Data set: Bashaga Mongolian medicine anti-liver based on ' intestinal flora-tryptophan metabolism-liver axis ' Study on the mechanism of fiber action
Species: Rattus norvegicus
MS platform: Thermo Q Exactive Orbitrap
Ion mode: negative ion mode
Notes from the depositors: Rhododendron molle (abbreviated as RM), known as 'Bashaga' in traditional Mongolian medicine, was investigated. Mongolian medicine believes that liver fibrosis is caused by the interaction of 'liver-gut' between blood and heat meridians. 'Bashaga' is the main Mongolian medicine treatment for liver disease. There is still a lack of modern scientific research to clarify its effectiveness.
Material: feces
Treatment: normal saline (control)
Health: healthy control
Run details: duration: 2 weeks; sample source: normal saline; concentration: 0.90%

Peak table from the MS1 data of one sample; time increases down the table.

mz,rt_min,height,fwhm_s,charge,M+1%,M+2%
437.2209,3.62,2.0e5,23,-,-,-
501.2169,3.62,1.9e5,30,-,-,-
353.1607,3.62,1.7e5,26,-,-,-
289.2020,3.62,1.6e5,11,-,-,-
253.1445,3.62,1.6e5,36,-,-,-
289.1117,3.62,1.5e5,15,-,-,-
197.0813,3.62,1.4e5,17,-,-,-
603.3208,3.62,1.3e5,41,-,-,-
384.2112,3.62,1.3e5,13,-,-,-
559.2575,3.62,1.2e5,51,-,-,-
385.2234,3.66,5.1e5,30,-,-,-
269.1396,3.66,4.9e5,26,1,17,-
401.2183,3.66,4.9e5,28,-,-,-
525.3074,3.66,4.3e5,26,1,35,-
495.2963,3.66,4.3e5,26,-,-,-
393.0652,3.66,4.1e5,11,-,-,-
297.1707,3.66,4.1e5,26,-,-,-
411.2391,3.66,3.8e5,17,-,-,-
539.3227,3.66,3.1e5,28,1,34,-
373.1870,3.66,3.0e5,24,-,-,-
489.2706,3.66,2.9e5,13,-,-,-
355.1764,3.66,2.9e5,26,-,-,-
429.1587,3.66,2.9e5,28,-,-,-
343.1765,3.66,2.8e5,19,-,-,-
381.1585,3.66,2.4e5,11,-,-,-
293.1064,3.66,2.4e5,28,-,-,-
409.2596,3.66,2.3e5,26,-,-,-
507.2964,3.66,2.3e5,45,-,-,-
537.3076,3.66,2.2e5,30,-,-,-
483.2062,3.66,2.1e5,26,-,-,-
565.3199,3.66,2.1e5,11,-,-,-
399.2025,3.66,2.0e5,28,-,-,-
523.2917,3.66,2.0e5,34,-,-,-
493.2809,3.66,1.9e5,32,-,-,-
569.3333,3.66,1.9e5,15,-,-,-
499.3284,3.66,1.8e5,21,-,-,-
353.1970,3.66,1.7e5,34,-,-,-
438.2709,3.66,1.7e5,28,-,-,-
406.2083,3.66,1.7e5,15,-,-,-
313.2021,3.66,1.7e5,26,-,-,-
450.2351,3.66,1.6e5,17,-,-,-
419.1847,3.66,1.6e5,21,-,-,-
553.3027,3.66,1.5e5,21,-,-,-
419.2652,3.66,1.5e5,36,-,-,-
543.2632,3.66,1.5e5,36,-,-,-
375.2390,3.66,1.5e5,21,-,-,-
555.3538,3.66,1.5e5,26,-,-,-
185.1175,3.66,1.3e5,13,-,-,-
153.0911,3.66,1.3e5,11,-,-,-
601.3052,3.66,1.3e5,30,-,-,-
373.2234,3.66,1.3e5,30,-,-,-
263.1289,3.66,1.2e5,28,-,-,-
473.2501,3.66,1.1e5,11,-,-,-
455.1746,3.66,1.0e5,26,-,-,-
557.2785,3.66,9.3e4,13,-,-,-
567.3174,3.66,9.2e4,11,-,-,-
535.2912,3.66,8.7e4,30,-,-,-
512.2683,3.69,3.5e5,11,-,-,-
523.3279,3.69,3.1e5,54,-,-,-
235.0644,3.69,2.8e5,15,-,-,-
395.2082,3.69,2.3e5,21,-,-,-
567.3535,3.69,2.1e5,17,-,-,-
259.1816,3.69,1.7e5,15,-,-,-
413.1636,3.69,1.6e5,60,-,-,-
527.2679,3.69,1.5e5,34,-,-,-
371.2074,3.69,1.4e5,58,-,-,-
561.2733,3.69,1.3e5,19,-,-,-
391.2708,3.73,4.4e5,15,-,-,-
515.3127,3.73,3.5e5,15,-,-,-
355.1225,3.73,3.5e5,15,-,-,-
409.2231,3.73,3.3e5,30,1,30,-
203.1283,3.73,2.8e5,15,-,-,-
482.2612,3.73,2.8e5,11,-,-,-
483.2366,3.73,2.6e5,9,-,-,-
482.3208,3.73,2.6e5,24,-,-,-
431.2292,3.73,2.4e5,13,-,-,-
581.1664,3.73,2.4e5,11,-,-,-
257.1759,3.73,2.1e5,19,-,-,-
505.2810,3.73,1.5e5,43,-,-,-
361.1664,3.73,1.5e5,11,-,-,-
433.2442,3.73,1.5e5,23,-,-,-
544.3137,3.73,1.4e5,32,-,-,-
413.2174,3.73,1.4e5,11,-,-,-
345.1362,3.73,1.4e5,24,-,-,-
277.1084,3.73,1.4e5,9,-,-,-
542.2972,3.73,1.2e5,22,-,-,-
659.3297,3.73,1.1e5,15,-,-,-
331.2127,3.73,1.1e5,32,-,-,-
463.2914,3.73,9.3e4,11,-,-,-
501.2861,3.73,8.8e4,9,-,-,-
341.1033,3.76,5.2e5,9,-,-,-
537.3434,3.76,3.5e5,17,1,45,-
605.2986,3.76,2.4e5,13,-,-,-
550.2230,3.76,2.0e5,9,-,-,-
440.2867,3.76,1.8e5,9,-,-,-
228.0746,3.76,1.7e5,21,-,-,-
457.1909,3.76,1.7e5,9,-,-,-
197.1177,3.76,1.5e5,9,-,-,-
439.9699,3.76,1.5e5,9,-,-,-
343.1210,3.76,1.3e5,11,-,-,-
